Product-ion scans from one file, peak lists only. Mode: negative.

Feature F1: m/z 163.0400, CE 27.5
119.050 100, 163.040 11

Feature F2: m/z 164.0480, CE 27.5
93.035 3, 119.051 12, 120.054 85, 121.030 15, 133.029 2, 135.045 60, 147.045 6, 149.025 100, 164.048 54

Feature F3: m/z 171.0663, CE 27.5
127.076 100, 171.066 14

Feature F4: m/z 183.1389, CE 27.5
75.422 1, 82.456 1, 92.201 2, 127.229 1, 139.041 1, 183.139 100

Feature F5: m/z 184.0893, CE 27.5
55.319 1, 58.636 1, 88.514 1, 100.853 1, 112.830 1, 148.566 2, 180.775 1, 184.089 100

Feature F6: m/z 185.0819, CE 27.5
141.092 100, 185.082 3

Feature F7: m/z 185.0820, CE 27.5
113.024 5, 141.092 100, 185.082 18

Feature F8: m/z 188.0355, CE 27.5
144.046 100, 188.035 3

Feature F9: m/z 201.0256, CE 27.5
59.014 100, 157.036 11, 159.015 3, 201.026 18

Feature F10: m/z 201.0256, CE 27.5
59.014 100, 157.036 12, 159.015 2, 201.026 17

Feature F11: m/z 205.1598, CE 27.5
121.052 2, 205.160 100

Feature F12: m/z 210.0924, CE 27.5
78.788 2, 104.051 4, 108.907 2, 184.606 2, 210.093 100

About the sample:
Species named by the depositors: Taxus wallichiana var. chinensis
Acquired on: Q Exactive
Dataset: Reference metabolome of Taxus wallichiana var. chinensis, several tissues, redundant spectra removed
